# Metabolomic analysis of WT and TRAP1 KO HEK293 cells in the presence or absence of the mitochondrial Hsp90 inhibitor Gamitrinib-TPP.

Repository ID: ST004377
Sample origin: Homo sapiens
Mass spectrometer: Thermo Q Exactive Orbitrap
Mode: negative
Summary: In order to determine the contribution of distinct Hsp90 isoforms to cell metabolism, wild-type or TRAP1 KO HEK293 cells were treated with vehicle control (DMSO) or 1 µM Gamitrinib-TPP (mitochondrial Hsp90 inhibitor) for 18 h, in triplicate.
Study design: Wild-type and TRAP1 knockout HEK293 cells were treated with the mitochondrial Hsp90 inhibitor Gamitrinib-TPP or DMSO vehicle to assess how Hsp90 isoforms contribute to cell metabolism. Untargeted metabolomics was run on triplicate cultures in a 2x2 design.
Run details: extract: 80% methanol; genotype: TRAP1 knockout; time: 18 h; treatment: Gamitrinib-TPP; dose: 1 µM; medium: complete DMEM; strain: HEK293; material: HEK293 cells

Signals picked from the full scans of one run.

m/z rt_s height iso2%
125.044 782 2.4e4 -
632.787 783 1.2e5 -
572.792 783 5.5e4 -
139.040 783 3.5e4 -
826.785 783 3.3e4 -
432.857 785 2.1e5 -
474.813 785 1.4e5 -
458.853 785 9.6e4 -
296.895 785 4.9e4 -
492.823 785 4.8e4 -
111.031 785 3.0e4 -
198.959 785 2.7e4 -
183.103 785 2.4e4 -
631.804 786 3.2e4 -
133.992 786 2.5e4 -
103.004 787 1.6e5 -
387.010 787 1.1e5 -
172.025 787 5.1e4 -
674.746 787 3.1e4 -
312.823 787 2.8e4 -
80.975 787 2.6e4 -
289.033 788 2.4e5 -
242.991 788 2.4e5 -
352.890 788 2.3e5 -
130.051 788 1.6e5 -
241.060 788 1.1e5 -
365.120 788 9.4e4 -
218.941 788 3.4e4 -
152.047 788 2.9e4 -
120.032 788 2.6e4 -
532.842 790 1.7e5 -
284.947 790 1.0e5 -
280.983 790 3.8e4 -
118.041 790 2.8e4 -
89.022 790 2.6e4 -
336.876 791 5.2e4 -
728.804 791 5.1e4 -
752.753 791 4.1e4 -
154.026 791 3.6e4 -
463.097 791 3.5e4 -
560.803 791 2.8e4 -
185.155 791 2.4e4 -
126.031 792 1.9e5 -
534.805 792 1.8e5 -
480.982 792 1.4e5 -
133.008 792 9.9e4 -
504.053 792 4.3e4 -
583.795 792 4.0e4 -
548.815 792 3.4e4 -
156.013 792 2.9e4 -
112.023 792 2.5e4 -
155.021 792 2.5e4 -
135.045 794 1.3e5 -
133.008 794 1.3e5 -
654.769 794 4.2e4 -
163.025 794 3.1e4 -
122.033 794 3.0e4 -
281.979 795 7.1e4 -
96.945 795 5.2e4 -
652.805 795 3.5e4 -
129.970 795 2.9e4 -
133.009 796 2.6e5 -
352.914 796 8.0e4 -
188.057 796 6.4e4 -
237.981 796 4.1e4 -
248.973 796 3.5e4 -
155.010 796 2.8e4 -
574.800 798 5.4e4 -
378.887 798 4.7e4 -
554.826 798 4.2e4 -
231.995 798 3.9e4 -
133.024 798 3.8e4 -
328.968 798 3.0e4 -
119.039 798 2.9e4 -
168.067 798 2.6e4 -
381.115 798 2.5e4 -
454.839 799 1.2e5 -
254.936 799 1.0e5 -
167.002 799 4.7e4 -
241.012 799 4.5e4 -
450.838 799 4.5e4 -
216.013 799 3.8e4 -
408.126 799 3.1e4 -
434.864 800 2.1e5 -
133.056 800 9.4e4 -
356.862 800 9.4e4 -
132.975 800 8.7e4 -
274.025 800 3.7e4 -
238.977 801 1.6e5 -
308.969 801 1.5e5 -
252.973 801 9.2e4 -
308.992 801 4.8e4 -
173.009 801 4.5e4 -
498.845 801 3.9e4 -
153.056 801 2.7e4 -
350.950 801 2.4e4 -
275.022 803 1.7e5 -
194.997 803 7.3e4 -
457.158 803 4.0e4 -
143.010 803 2.5e4 -
71.014 804 2.0e5 -
351.105 804 1.8e5 -
96.973 804 1.2e5 -
147.020 804 8.3e4 -
135.031 804 7.0e4 -
449.082 804 4.3e4 -
386.970 804 2.8e4 -
358.869 804 2.5e4 -
386.946 804 2.5e4 -
133.054 805 1.1e5 -
303.012 805 8.6e4 -
476.821 805 5.8e4 -
118.041 805 2.5e4 -
319.044 807 9.0e4 -
166.975 807 6.9e4 -
587.032 807 3.4e4 -
164.035 807 2.7e4 -
210.008 808 3.2e5 -
174.041 808 2.6e5 -
326.935 808 6.6e4 -
349.054 808 5.6e4 -
154.995 808 4.1e4 -
141.013 808 3.2e4 -
167.046 808 3.2e4 -
352.108 808 3.0e4 -
314.966 809 2.6e5 -
315.958 809 8.9e4 -
313.969 809 8.2e4 -
392.943 809 6.7e4 -
131.986 809 3.7e4 -
393.935 809 3.2e4 -
95.980 809 2.6e4 -
472.909 809 2.6e4 -
394.932 811 1.2e5 -
685.016 811 5.2e4 -
535.038 811 4.4e4 -
514.780 811 3.7e4 -
384.958 811 2.9e4 -
182.997 812 1.0e5 -
723.933 812 1.0e5 -
235.992 812 9.3e4 -
246.968 812 8.5e4 -
324.946 812 3.7e4 -
603.969 813 2.8e5 -
264.474 813 2.6e5 -
312.464 813 2.5e5 -
294.485 813 1.4e5 -
287.995 813 7.4e4 -
745.914 813 6.2e4 -
282.462 813 6.1e4 -
701.952 813 5.0e4 -
454.977 813 4.6e4 -
643.030 813 3.6e4 -
252.993 813 3.3e4 -
136.007 813 2.8e4 -
93.009 813 2.5e4 -
625.955 814 3.1e5 -
281.464 814 1.1e5 -
516.973 814 6.4e4 -
312.965 814 4.5e4 -
313.463 814 4.5e4 -
320.453 814 3.7e4 -
641.925 814 3.4e4 -
663.903 814 3.2e4 -
843.897 814 3.2e4 -
89.027 814 3.1e4 -
286.478 814 3.0e4 -
202.026 814 3.0e4 -
527.971 816 2.9e5 -
311.470 816 1.7e5 -
647.934 816 7.9e4 -
174.993 816 7.5e4 -
549.953 816 4.7e4 -
117.031 816 3.2e4 -
543.945 816 3.2e4 -
84.009 816 3.1e4 -
352.850 816 2.7e4 -
165.019 817 1.3e5 -
416.966 817 1.0e5 -
154.928 817 9.7e4 -
565.958 817 8.5e4 -
145.062 817 8.1e4 -
301.475 817 6.6e4 -
357.071 817 5.9e4 -
645.928 817 5.4e4 -
412.857 817 5.3e4 -
210.029 817 5.1e4 -
271.931 817 5.0e4 -
506.019 817 4.6e4 -
316.885 817 4.4e4 -
124.007 817 4.3e4 -
576.955 817 4.3e4 -
606.077 817 3.2e4 -
316.026 817 2.7e4 -
126.500 817 2.6e4 -
255.913 818 2.3e5 -
337.000 818 4.8e4 -
436.802 818 4.7e4 -
609.967 818 4.6e4 -
330.060 818 3.5e4 -
